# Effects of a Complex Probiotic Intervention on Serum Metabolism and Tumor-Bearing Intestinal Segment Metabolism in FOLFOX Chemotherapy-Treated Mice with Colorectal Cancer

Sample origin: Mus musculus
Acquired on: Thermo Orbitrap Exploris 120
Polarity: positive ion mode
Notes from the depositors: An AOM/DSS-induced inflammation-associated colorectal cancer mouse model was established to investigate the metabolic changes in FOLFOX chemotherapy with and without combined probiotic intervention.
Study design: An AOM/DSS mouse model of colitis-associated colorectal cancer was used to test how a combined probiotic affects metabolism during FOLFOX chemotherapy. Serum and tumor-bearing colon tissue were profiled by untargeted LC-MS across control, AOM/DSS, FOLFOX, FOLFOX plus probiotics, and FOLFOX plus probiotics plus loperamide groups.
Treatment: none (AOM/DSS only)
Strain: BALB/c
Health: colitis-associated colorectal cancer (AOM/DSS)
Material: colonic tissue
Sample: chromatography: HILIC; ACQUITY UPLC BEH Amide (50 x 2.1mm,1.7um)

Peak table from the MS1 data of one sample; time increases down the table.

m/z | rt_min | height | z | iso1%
231.134 | 0.55 | 3.7e5 | - | -
360.256 | 0.55 | 2.9e5 | - | -
330.202 | 0.55 | 2.7e5 | - | -
124.024 | 0.55 | 2.7e5 | - | -
87.055 | 0.55 | 2.0e5 | - | -
162.066 | 0.55 | 1.9e5 | - | -
175.118 | 0.55 | 1.7e5 | - | -
115.050 | 0.55 | 1.6e5 | - | -
70.029 | 0.55 | 1.6e5 | - | -
286.176 | 0.55 | 1.6e5 | - | -
302.088 | 0.55 | 1.4e5 | - | -
97.039 | 0.55 | 1.3e5 | - | -
403.245 | 0.55 | 1.2e5 | - | -
227.102 | 0.55 | 1.1e5 | - | -
432.280 | 0.56 | 1.7e6 | - | -
165.051 | 0.56 | 1.7e6 | - | -
181.028 | 0.56 | 8.9e5 | - | -
140.002 | 0.56 | 8.3e5 | - | -
424.306 | 0.56 | 4.5e5 | - | -
104.992 | 0.56 | 3.7e5 | - | -
292.132 | 0.56 | 2.9e5 | - | -
246.144 | 0.56 | 2.8e5 | - | -
396.274 | 0.56 | 2.7e5 | - | -
127.086 | 0.56 | 1.3e5 | - | -
117.102 | 0.56 | 1.2e5 | - | -
260.160 | 0.57 | 5.4e5 | - | -
167.048 | 0.57 | 3.1e5 | - | -
142.035 | 0.57 | 2.3e5 | - | -
85.287 | 0.58 | 1.5e6 | - | -
88.066 | 0.58 | 1.5e6 | - | -
92.510 | 0.58 | 1.5e6 | - | -
872.554 | 0.58 | 1.4e6 | - | -
92.958 | 0.58 | 1.3e6 | - | -
93.182 | 0.58 | 9.2e5 | - | -
221.113 | 0.58 | 9.2e5 | - | -
88.177 | 0.58 | 7.3e5 | - | -
86.285 | 0.58 | 5.6e5 | - | -
199.001 | 0.58 | 5.1e5 | - | -
846.538 | 0.60 | 1.7e6 | - | -
844.525 | 0.60 | 1.6e6 | 1 | 55
